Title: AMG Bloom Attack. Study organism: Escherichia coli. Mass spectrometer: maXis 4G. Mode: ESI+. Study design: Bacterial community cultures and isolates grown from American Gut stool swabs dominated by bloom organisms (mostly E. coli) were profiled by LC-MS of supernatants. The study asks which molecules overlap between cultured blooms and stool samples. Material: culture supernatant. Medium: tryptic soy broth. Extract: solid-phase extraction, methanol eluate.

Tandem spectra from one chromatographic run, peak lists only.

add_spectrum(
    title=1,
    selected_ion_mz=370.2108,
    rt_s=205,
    mass_to_charge=[86.096, 178.061, 179.062, 206.058, 229.152, 230.152, 273.138, 274.133, 301.127, 302.134],
    int=[13, 39, 29, 29, 96, 23, 88, 20, 100, 17]
)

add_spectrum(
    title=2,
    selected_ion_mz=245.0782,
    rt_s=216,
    mass_to_charge=[105.954, 141.067, 164.888, 205.021, 217.080, 223.014, 226.111, 229.067, 243.307, 245.076],
    int=[9, 7, 8, 10, 9, 7, 8, 11, 7, 100]
)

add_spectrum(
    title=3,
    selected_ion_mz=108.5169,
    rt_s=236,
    mass_to_charge=[87.004, 87.053, 94.011, 95.011, 96.009, 97.010, 99.936, 105.011],
    int=[100, 7, 14, 10, 23, 14, 8, 12]
)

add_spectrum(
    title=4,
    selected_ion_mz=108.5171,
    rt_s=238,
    mass_to_charge=[86.011, 87.003, 88.021, 89.001, 90.894, 96.008, 99.940, 100.037, 106.012, 106.034],
    int=[17, 100, 14, 14, 5, 88, 8, 13, 17, 12]
)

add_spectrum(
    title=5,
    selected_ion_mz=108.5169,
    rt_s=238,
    mass_to_charge=[77.997, 86.003, 87.004, 96.008, 97.028, 99.940, 105.016],
    int=[8, 14, 69, 100, 5, 7, 7]
)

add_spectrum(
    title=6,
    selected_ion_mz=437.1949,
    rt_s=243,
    mass_to_charge=[156.045, 183.856, 210.102, 251.080, 254.101, 314.951, 326.191, 368.166, 417.143, 437.195],
    int=[11, 10, 12, 11, 11, 16, 12, 14, 15, 100]
)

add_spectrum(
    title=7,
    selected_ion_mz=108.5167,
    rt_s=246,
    mass_to_charge=[77.997, 87.004, 96.010, 97.009, 105.011],
    int=[15, 100, 89, 12, 17]
)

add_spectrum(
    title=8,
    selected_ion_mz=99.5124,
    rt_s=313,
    mass_to_charge=[79.001, 88.022, 88.952, 96.017, 97.009, 97.029, 98.005],
    int=[8, 12, 10, 17, 100, 16, 7]
)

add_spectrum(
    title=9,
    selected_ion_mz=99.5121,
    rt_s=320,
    mass_to_charge=[74.936, 79.016, 87.003, 88.003, 91.962, 96.010, 97.010],
    int=[7, 13, 15, 31, 13, 15, 100]
)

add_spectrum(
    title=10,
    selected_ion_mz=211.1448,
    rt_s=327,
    mass_to_charge=[86.098, 113.072, 114.096, 151.007, 162.008, 167.083, 170.080, 171.987, 203.941, 211.147],
    int=[10, 10, 11, 6, 8, 6, 7, 6, 8, 100]
)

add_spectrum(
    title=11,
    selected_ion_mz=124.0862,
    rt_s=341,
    mass_to_charge=[79.053, 83.060, 99.947, 105.027, 106.071, 109.031, 124.085],
    int=[2, 2, 2, 3, 4, 2, 100]
)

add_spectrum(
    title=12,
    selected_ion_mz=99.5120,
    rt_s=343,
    mass_to_charge=[88.006, 96.952, 97.010, 98.007],
    int=[10, 8, 100, 19]
)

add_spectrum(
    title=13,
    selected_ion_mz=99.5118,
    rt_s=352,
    mass_to_charge=[88.007, 89.003, 97.009, 97.054, 98.006],
    int=[19, 19, 100, 8, 15]
)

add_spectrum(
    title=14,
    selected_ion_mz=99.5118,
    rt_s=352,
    mass_to_charge=[79.001, 79.997, 80.971, 88.002, 89.003, 89.947, 96.005, 97.010, 97.028, 98.007],
    int=[13, 12, 8, 18, 13, 6, 9, 100, 26, 27]
)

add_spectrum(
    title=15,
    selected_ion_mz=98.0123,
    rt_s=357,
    mass_to_charge=[86.503, 87.998],
    int=[54, 100]
)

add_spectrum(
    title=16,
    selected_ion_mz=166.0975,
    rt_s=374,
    mass_to_charge=[83.051, 98.971, 102.970, 123.078, 124.086, 125.065, 139.125, 148.082, 162.004, 166.101],
    int=[12, 9, 12, 9, 100, 8, 12, 15, 10, 85]
)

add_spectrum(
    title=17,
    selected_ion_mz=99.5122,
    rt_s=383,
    mass_to_charge=[88.005, 89.000, 97.009, 97.030, 98.005],
    int=[7, 8, 100, 9, 36]
)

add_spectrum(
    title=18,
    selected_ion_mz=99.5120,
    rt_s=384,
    mass_to_charge=[87.007, 88.003, 97.009, 98.009],
    int=[14, 28, 100, 9]
)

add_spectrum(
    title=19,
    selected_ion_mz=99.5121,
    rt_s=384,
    mass_to_charge=[76.930, 88.003, 97.009, 97.029, 98.009],
    int=[13, 68, 100, 43, 37]
)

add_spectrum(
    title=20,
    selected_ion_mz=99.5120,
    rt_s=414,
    mass_to_charge=[88.005, 88.999, 96.974, 97.009, 97.035, 98.001],
    int=[41, 7, 8, 100, 9, 10]
)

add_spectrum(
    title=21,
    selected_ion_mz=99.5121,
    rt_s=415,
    mass_to_charge=[88.004, 89.002, 97.008, 97.027, 98.008],
    int=[30, 10, 100, 15, 11]
)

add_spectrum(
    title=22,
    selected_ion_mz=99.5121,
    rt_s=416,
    mass_to_charge=[88.004, 88.024, 97.009, 97.026],
    int=[27, 10, 100, 26]
)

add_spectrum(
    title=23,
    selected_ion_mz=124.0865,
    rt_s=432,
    mass_to_charge=[83.059, 124.087],
    int=[2, 100]
)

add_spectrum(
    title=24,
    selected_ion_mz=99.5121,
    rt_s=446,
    mass_to_charge=[88.006, 97.009, 98.006],
    int=[49, 100, 12]
)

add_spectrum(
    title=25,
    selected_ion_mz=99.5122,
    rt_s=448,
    mass_to_charge=[88.006, 92.941, 97.009, 98.003],
    int=[26, 7, 100, 18]
)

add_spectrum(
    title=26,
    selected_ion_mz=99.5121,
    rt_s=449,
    mass_to_charge=[89.006, 97.010],
    int=[16, 100]
)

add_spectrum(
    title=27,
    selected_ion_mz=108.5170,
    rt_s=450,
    mass_to_charge=[95.510, 97.010, 98.014, 108.515],
    int=[25, 21, 11, 100]
)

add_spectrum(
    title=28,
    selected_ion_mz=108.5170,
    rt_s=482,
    mass_to_charge=[88.004, 97.010, 98.009],
    int=[39, 100, 63]
)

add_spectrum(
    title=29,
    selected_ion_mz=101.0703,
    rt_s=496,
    mass_to_charge=[98.009, 101.071],
    int=[7, 100]
)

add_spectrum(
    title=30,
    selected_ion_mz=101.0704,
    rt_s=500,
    mass_to_charge=[89.002, 98.006, 101.068],
    int=[10, 19, 100]
)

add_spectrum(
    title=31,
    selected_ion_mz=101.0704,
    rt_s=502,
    mass_to_charge=[101.070],
    int=[100]
)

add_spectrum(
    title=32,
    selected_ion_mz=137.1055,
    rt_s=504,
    mass_to_charge=[76.931, 80.052, 83.060, 118.956, 120.074, 121.080, 137.105],
    int=[8, 13, 14, 11, 10, 13, 100]
)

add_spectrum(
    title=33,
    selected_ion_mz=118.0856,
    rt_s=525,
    mass_to_charge=[75.948, 118.085],
    int=[8, 100]
)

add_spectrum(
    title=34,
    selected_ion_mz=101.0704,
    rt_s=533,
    mass_to_charge=[101.071],
    int=[100]
)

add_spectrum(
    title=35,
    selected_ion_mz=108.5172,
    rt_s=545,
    mass_to_charge=[108.079],
    int=[100]
)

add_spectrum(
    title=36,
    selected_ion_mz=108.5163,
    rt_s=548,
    mass_to_charge=[81.044, 105.998, 106.119],
    int=[59, 100, 32]
)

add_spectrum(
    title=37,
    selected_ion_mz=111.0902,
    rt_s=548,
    mass_to_charge=[87.004, 88.006, 88.121, 97.009, 98.002, 100.012, 106.015, 107.011, 109.019, 111.091],
    int=[4, 24, 4, 50, 10, 3, 44, 5, 12, 100]
)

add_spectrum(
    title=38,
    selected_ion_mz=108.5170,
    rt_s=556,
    mass_to_charge=[83.060, 107.010],
    int=[78, 100]
)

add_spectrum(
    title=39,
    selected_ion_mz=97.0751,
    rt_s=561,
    mass_to_charge=[97.056, 97.076],
    int=[5, 100]
)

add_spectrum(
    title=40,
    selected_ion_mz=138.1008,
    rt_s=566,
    mass_to_charge=[96.065, 109.061, 121.071, 122.043, 122.072, 123.066, 138.103],
    int=[8, 6, 9, 8, 5, 7, 100]
)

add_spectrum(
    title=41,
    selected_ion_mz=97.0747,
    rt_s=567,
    mass_to_charge=[83.054, 97.075],
    int=[7, 100]
)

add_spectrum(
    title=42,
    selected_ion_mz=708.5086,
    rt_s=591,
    mass_to_charge=[327.078, 439.202, 495.263, 551.327, 607.391, 663.451, 664.455, 706.145, 706.484, 706.818],
    int=[23, 34, 68, 23, 21, 100, 45, 35, 39, 36]
)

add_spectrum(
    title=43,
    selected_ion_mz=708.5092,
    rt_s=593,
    mass_to_charge=[327.078, 439.201, 495.264, 496.269, 607.391, 608.391, 663.451, 664.454, 706.144, 706.484],
    int=[15, 22, 42, 15, 27, 14, 100, 44, 15, 22]
)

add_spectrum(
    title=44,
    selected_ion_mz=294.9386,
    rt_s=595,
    mass_to_charge=[90.975, 137.107, 150.110, 158.963, 226.951, 233.110, 235.234, 253.100, 293.199, 293.218],
    int=[100, 11, 9, 47, 14, 9, 12, 12, 12, 12]
)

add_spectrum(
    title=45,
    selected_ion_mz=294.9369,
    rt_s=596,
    mass_to_charge=[90.975, 101.082, 124.091, 132.081, 158.964, 168.073, 172.087, 173.084, 213.114, 226.950],
    int=[100, 8, 9, 8, 45, 6, 11, 6, 10, 27]
)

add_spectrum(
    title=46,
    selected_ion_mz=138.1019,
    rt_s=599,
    mass_to_charge=[95.058, 97.077, 98.093, 110.070, 121.075, 122.095, 138.100],
    int=[7, 11, 4, 7, 5, 5, 100]
)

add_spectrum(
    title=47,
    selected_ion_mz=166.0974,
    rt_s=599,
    mass_to_charge=[83.063, 97.071, 102.963, 107.059, 118.064, 124.084, 125.080, 148.085, 149.067, 166.100],
    int=[10, 7, 5, 37, 5, 100, 20, 40, 6, 78]
)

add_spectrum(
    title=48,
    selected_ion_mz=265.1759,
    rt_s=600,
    mass_to_charge=[83.060, 124.085, 125.084, 142.097, 148.086, 165.112, 166.096, 206.139, 207.125, 208.123],
    int=[8, 25, 6, 9, 50, 73, 18, 100, 85, 13]
)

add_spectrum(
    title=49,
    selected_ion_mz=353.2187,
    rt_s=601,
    mass_to_charge=[83.060, 124.084, 140.066, 148.085, 164.907, 189.112, 219.869, 230.138, 231.140, 278.265],
    int=[8, 22, 6, 31, 5, 9, 6, 100, 5, 5]
)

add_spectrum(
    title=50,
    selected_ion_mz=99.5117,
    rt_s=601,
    mass_to_charge=[78.998, 87.004, 88.003, 89.001, 96.005, 97.009, 98.006],
    int=[7, 5, 16, 6, 3, 100, 18]
)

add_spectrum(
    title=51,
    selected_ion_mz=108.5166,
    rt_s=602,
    mass_to_charge=[86.007, 87.003, 88.002, 95.012, 96.008, 97.009, 98.011, 104.016, 105.012, 106.013],
    int=[12, 100, 8, 13, 95, 23, 6, 5, 18, 18]
)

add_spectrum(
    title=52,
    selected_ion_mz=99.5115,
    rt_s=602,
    mass_to_charge=[78.998, 79.996, 87.003, 88.003, 88.029, 89.002, 90.946, 96.008, 97.009, 98.007],
    int=[5, 2, 19, 22, 3, 3, 2, 28, 100, 10]
)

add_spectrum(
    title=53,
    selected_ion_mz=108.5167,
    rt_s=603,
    mass_to_charge=[77.998, 86.006, 87.003, 88.004, 89.000, 95.010, 96.008, 105.014, 106.003, 106.015],
    int=[12, 12, 88, 7, 2, 13, 100, 18, 3, 4]
)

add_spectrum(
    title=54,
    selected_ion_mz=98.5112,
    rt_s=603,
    mass_to_charge=[78.001, 78.985, 83.995, 87.004, 87.057, 88.005, 90.945, 95.869, 96.008, 97.009],
    int=[4, 5, 4, 100, 4, 31, 9, 4, 100, 83]
)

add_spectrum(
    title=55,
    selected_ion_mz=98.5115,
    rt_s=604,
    mass_to_charge=[77.998, 86.004, 87.004, 88.006, 88.024, 90.947, 95.008, 96.009, 97.010],
    int=[8, 4, 88, 5, 3, 2, 3, 100, 23]
)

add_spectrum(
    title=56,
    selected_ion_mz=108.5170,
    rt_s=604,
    mass_to_charge=[77.998, 82.995, 86.007, 87.003, 95.012, 96.008, 97.009, 99.014, 99.946, 105.013],
    int=[8, 3, 9, 100, 6, 99, 6, 4, 3, 18]
)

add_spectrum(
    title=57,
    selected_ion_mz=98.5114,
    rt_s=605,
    mass_to_charge=[77.999, 86.006, 87.003, 88.004, 88.023, 90.947, 95.011, 96.009, 97.009],
    int=[6, 3, 84, 5, 2, 3, 6, 100, 16]
)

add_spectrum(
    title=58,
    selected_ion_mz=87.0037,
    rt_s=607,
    mass_to_charge=[86.000, 86.016, 86.961, 87.002],
    int=[37, 34, 20, 100]
)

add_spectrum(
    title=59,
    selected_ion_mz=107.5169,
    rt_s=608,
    mass_to_charge=[86.005, 87.004, 87.042, 88.015, 88.934, 95.012, 96.009, 98.013, 105.013, 106.002],
    int=[57, 44, 14, 10, 13, 100, 68, 11, 9, 12]
)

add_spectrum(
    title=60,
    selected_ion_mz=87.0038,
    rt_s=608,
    mass_to_charge=[85.524, 86.005, 86.504, 86.956, 87.005, 87.190],
    int=[29, 100, 18, 19, 87, 12]
)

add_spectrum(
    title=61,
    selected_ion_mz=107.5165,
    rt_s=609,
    mass_to_charge=[77.961, 77.998, 82.995, 86.004, 87.004, 88.929, 95.011, 96.007, 99.945, 102.998],
    int=[13, 13, 11, 96, 100, 26, 81, 72, 9, 13]
)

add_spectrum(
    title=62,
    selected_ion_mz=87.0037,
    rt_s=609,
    mass_to_charge=[83.523, 87.003],
    int=[20, 100]
)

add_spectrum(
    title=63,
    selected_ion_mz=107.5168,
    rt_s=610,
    mass_to_charge=[78.003, 79.053, 81.998, 86.005, 87.004, 88.930, 95.010, 96.008, 100.944, 104.017],
    int=[19, 10, 12, 100, 40, 7, 95, 62, 7, 33]
)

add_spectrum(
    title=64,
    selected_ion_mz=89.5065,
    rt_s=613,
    mass_to_charge=[77.998, 86.006, 87.003],
    int=[7, 5, 100]
)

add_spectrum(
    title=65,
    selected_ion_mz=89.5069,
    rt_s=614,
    mass_to_charge=[77.998, 86.004, 87.004],
    int=[6, 5, 100]
)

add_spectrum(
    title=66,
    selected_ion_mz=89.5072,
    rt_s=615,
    mass_to_charge=[77.999, 86.005, 87.004],
    int=[7, 4, 100]
)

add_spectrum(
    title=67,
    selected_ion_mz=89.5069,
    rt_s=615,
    mass_to_charge=[77.998, 86.007, 87.004],
    int=[5, 3, 100]
)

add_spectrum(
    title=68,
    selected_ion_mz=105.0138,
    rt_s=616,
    mass_to_charge=[79.051, 81.043, 89.936, 93.953, 94.941, 103.016, 103.047],
    int=[72, 67, 42, 72, 83, 100, 39]
)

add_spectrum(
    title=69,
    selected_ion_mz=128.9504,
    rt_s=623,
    mass_to_charge=[84.081, 88.971, 99.947, 100.942, 105.015, 106.033, 113.963, 116.964, 125.006, 128.949],
    int=[19, 17, 21, 17, 20, 19, 37, 17, 29, 100]
)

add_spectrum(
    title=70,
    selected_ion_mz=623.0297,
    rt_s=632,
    mass_to_charge=[212.913, 243.940, 245.935, 246.918, 247.932, 393.966, 455.987, 477.986, 540.001, 623.033],
    int=[33, 42, 100, 53, 47, 37, 38, 34, 70, 98]
)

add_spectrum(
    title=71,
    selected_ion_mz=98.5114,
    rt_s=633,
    mass_to_charge=[77.997, 86.983, 87.003, 88.004, 96.008, 97.011],
    int=[5, 4, 100, 5, 76, 20]
)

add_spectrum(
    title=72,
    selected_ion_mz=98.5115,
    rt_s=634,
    mass_to_charge=[77.998, 87.004, 88.006, 88.025, 90.948, 95.988, 96.009, 96.044, 96.104, 97.008],
    int=[13, 100, 10, 6, 8, 5, 57, 6, 7, 11]
)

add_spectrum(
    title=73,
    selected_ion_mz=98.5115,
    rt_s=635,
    mass_to_charge=[87.003, 90.946, 96.009, 97.005],
    int=[81, 16, 100, 7]
)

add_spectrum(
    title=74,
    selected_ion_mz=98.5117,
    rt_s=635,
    mass_to_charge=[77.997, 86.007, 87.004, 88.023, 90.947, 93.115, 94.996, 95.012, 96.009],
    int=[7, 4, 100, 4, 8, 2, 3, 5, 82]
)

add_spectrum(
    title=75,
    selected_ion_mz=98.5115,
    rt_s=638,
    mass_to_charge=[86.007, 87.004, 89.966, 90.945, 95.983, 96.009],
    int=[6, 100, 4, 8, 5, 67]
)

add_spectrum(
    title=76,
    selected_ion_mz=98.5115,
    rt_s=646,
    mass_to_charge=[77.001, 85.917, 86.005, 87.004, 88.021, 90.947, 95.011, 96.009, 96.086],
    int=[7, 12, 8, 48, 8, 7, 21, 100, 10]
)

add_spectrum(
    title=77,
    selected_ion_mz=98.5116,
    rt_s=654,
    mass_to_charge=[78.000, 87.004, 96.009],
    int=[7, 100, 65]
)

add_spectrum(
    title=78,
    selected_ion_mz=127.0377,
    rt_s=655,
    mass_to_charge=[81.034, 83.057, 84.959, 102.970, 108.038, 109.025, 110.980, 120.967, 127.037],
    int=[8, 9, 41, 6, 8, 27, 10, 19, 100]
)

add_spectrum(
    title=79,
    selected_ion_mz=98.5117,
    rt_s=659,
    mass_to_charge=[81.922, 87.006, 88.004, 90.946, 95.960, 96.010],
    int=[11, 87, 10, 7, 7, 100]
)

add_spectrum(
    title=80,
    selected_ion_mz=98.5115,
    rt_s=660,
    mass_to_charge=[80.975, 86.983, 87.003, 90.947, 96.010],
    int=[18, 13, 94, 31, 100]
)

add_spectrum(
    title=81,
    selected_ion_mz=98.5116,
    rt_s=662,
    mass_to_charge=[86.004, 87.002, 90.951, 96.008],
    int=[8, 61, 5, 100]
)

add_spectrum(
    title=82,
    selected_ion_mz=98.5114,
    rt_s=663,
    mass_to_charge=[87.004, 89.962, 96.009, 97.007],
    int=[73, 5, 100, 8]
)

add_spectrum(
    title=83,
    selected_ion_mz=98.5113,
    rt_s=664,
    mass_to_charge=[87.004, 88.005, 96.009],
    int=[61, 14, 100]
)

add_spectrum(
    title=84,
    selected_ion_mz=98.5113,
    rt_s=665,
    mass_to_charge=[87.004, 88.008, 90.949, 96.007, 97.011],
    int=[100, 16, 7, 52, 10]
)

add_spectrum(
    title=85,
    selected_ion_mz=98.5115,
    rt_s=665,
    mass_to_charge=[80.015, 86.980, 87.002, 88.951, 95.011, 96.008, 96.080],
    int=[7, 9, 43, 8, 13, 100, 3]
)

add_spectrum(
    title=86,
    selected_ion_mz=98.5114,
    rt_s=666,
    mass_to_charge=[78.001, 86.948, 87.003, 90.952, 95.009, 96.009, 96.125],
    int=[14, 11, 100, 6, 8, 55, 12]
)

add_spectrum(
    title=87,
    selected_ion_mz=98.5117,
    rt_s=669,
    mass_to_charge=[77.999, 86.002, 87.003, 88.023, 90.947, 95.013, 96.009],
    int=[15, 5, 100, 8, 10, 7, 82]
)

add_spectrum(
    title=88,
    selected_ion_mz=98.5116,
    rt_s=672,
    mass_to_charge=[74.929, 77.998, 86.006, 86.929, 87.003, 87.073, 90.946, 96.009, 97.009],
    int=[4, 11, 20, 3, 100, 6, 5, 77, 20]
)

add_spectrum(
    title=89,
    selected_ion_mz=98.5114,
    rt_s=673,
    mass_to_charge=[77.997, 81.960, 86.988, 87.004, 87.079, 96.009, 97.008],
    int=[9, 6, 10, 62, 7, 100, 11]
)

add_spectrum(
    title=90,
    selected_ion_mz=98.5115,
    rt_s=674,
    mass_to_charge=[87.004, 90.945, 92.947, 95.011, 96.008],
    int=[68, 8, 5, 8, 100]
)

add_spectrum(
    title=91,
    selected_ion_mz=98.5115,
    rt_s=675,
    mass_to_charge=[77.889, 77.999, 87.004, 96.009],
    int=[8, 17, 100, 98]
)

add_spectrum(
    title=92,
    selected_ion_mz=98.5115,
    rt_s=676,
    mass_to_charge=[84.001, 86.002, 87.003, 87.124, 88.029, 90.058, 90.947, 96.009, 97.006],
    int=[5, 6, 100, 6, 6, 6, 5, 56, 11]
)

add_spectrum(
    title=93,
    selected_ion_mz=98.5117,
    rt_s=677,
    mass_to_charge=[77.995, 78.053, 86.006, 87.005, 95.012, 96.008, 97.010],
    int=[5, 11, 7, 84, 9, 100, 6]
)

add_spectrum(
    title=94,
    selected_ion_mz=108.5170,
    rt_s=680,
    mass_to_charge=[87.004, 95.012, 96.009, 97.008, 99.943, 105.013],
    int=[55, 3, 100, 3, 3, 8]
)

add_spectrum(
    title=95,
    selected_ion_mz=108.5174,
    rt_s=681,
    mass_to_charge=[77.997, 86.007, 87.004, 89.945, 90.948, 95.010, 96.010, 98.014, 99.016, 105.015],
    int=[3, 10, 100, 4, 3, 9, 67, 4, 4, 12]
)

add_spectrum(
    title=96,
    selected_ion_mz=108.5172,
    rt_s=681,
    mass_to_charge=[77.998, 86.006, 87.004, 90.947, 95.004, 96.008, 97.009, 98.015, 104.012, 105.016],
    int=[11, 16, 100, 8, 5, 99, 9, 7, 5, 8]
)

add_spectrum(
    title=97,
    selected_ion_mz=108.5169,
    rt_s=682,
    mass_to_charge=[77.998, 83.003, 86.007, 87.003, 95.010, 96.009, 96.081, 98.014, 99.007, 105.014],
    int=[5, 5, 12, 100, 6, 97, 3, 10, 4, 31]
)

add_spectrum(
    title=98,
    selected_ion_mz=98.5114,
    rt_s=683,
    mass_to_charge=[86.005, 86.925, 87.004, 87.049, 96.008],
    int=[19, 5, 66, 4, 100]
)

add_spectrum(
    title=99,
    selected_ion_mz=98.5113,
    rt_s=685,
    mass_to_charge=[77.998, 87.005, 96.008],
    int=[17, 72, 100]
)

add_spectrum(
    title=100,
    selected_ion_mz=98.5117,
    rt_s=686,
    mass_to_charge=[77.999, 78.993, 87.003, 88.006, 90.948, 96.011],
    int=[13, 12, 100, 13, 24, 90]
)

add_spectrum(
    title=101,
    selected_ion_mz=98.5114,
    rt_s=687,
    mass_to_charge=[80.015, 87.005, 87.072, 87.106, 90.946, 91.947, 95.011, 96.008, 96.069, 97.009],
    int=[7, 56, 3, 5, 10, 6, 9, 100, 9, 6]
)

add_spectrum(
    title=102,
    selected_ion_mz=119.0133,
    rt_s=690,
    mass_to_charge=[76.931, 89.963, 94.009, 97.006, 97.988, 100.960, 103.009, 106.015, 112.955, 113.963],
    int=[42, 54, 24, 29, 31, 27, 28, 63, 35, 100]
)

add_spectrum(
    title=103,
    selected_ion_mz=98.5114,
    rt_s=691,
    mass_to_charge=[74.938, 77.996, 87.004, 88.007, 96.009, 97.008],
    int=[5, 8, 100, 14, 43, 23]
)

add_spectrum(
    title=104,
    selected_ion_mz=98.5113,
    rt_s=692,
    mass_to_charge=[87.003, 88.004, 90.942, 96.008, 97.007],
    int=[100, 16, 19, 54, 14]
)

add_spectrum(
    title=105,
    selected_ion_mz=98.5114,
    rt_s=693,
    mass_to_charge=[86.012, 87.003, 88.002, 88.953, 90.915, 96.009, 96.999],
    int=[10, 79, 9, 8, 12, 100, 9]
)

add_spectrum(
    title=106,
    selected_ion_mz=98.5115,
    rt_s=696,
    mass_to_charge=[87.004, 90.946, 96.009, 96.991, 97.008],
    int=[100, 5, 67, 10, 47]
)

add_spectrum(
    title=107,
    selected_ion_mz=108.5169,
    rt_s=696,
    mass_to_charge=[78.000, 87.003, 87.026, 87.053, 90.898, 94.012, 95.009, 96.009, 98.011, 106.014],
    int=[8, 64, 5, 5, 6, 5, 8, 100, 8, 8]
)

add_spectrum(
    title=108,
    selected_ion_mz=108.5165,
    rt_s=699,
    mass_to_charge=[86.005, 87.005, 89.939, 96.009, 99.950, 105.016, 106.014],
    int=[25, 100, 4, 97, 5, 23, 33]
)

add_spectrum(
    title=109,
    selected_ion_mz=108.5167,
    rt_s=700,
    mass_to_charge=[77.984, 87.003, 95.953, 96.009, 97.010, 98.018, 105.012, 106.015, 107.009],
    int=[15, 100, 10, 97, 31, 11, 14, 32, 9]
)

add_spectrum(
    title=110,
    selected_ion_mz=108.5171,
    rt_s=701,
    mass_to_charge=[87.004, 93.092, 95.033, 96.009, 97.008, 98.011, 101.013, 105.016, 106.014],
    int=[76, 14, 30, 100, 62, 23, 31, 38, 42]
)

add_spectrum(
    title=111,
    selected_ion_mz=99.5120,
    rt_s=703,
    mass_to_charge=[78.998, 87.003, 88.004, 90.016, 96.007, 97.010, 98.010],
    int=[7, 37, 43, 10, 16, 100, 18]
)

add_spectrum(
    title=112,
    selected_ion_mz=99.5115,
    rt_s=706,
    mass_to_charge=[77.999, 83.995, 87.002, 90.001, 96.008, 97.009, 98.008],
    int=[9, 10, 16, 7, 8, 100, 17]
)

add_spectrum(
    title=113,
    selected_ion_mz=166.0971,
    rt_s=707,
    mass_to_charge=[82.021, 84.042, 115.960, 123.087, 124.087, 125.069, 125.092, 150.065, 150.084, 166.094],
    int=[5, 7, 6, 7, 68, 12, 23, 8, 6, 100]
)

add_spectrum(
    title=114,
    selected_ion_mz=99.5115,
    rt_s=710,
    mass_to_charge=[87.005, 88.002, 89.002, 92.943, 97.009],
    int=[6, 52, 10, 10, 100]
)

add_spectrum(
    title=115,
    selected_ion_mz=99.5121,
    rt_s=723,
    mass_to_charge=[78.999, 83.996, 87.008, 88.005, 89.003, 96.013, 97.010, 98.006],
    int=[3, 4, 3, 31, 11, 4, 100, 11]
)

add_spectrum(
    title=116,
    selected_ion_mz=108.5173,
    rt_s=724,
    mass_to_charge=[77.038, 77.993, 85.007, 87.005, 88.005, 93.042, 96.008, 97.010, 98.011, 106.013],
    int=[31, 39, 34, 32, 93, 26, 32, 100, 72, 98]
)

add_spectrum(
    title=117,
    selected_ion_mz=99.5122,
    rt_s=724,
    mass_to_charge=[74.945, 75.930, 76.931, 84.944, 88.006, 89.001, 92.945, 97.009, 98.007],
    int=[7, 3, 5, 6, 63, 7, 6, 100, 29]
)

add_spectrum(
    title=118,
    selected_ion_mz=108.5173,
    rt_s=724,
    mass_to_charge=[78.996, 84.001, 87.002, 96.013, 97.009, 105.019, 106.014],
    int=[15, 24, 15, 34, 73, 23, 100]
)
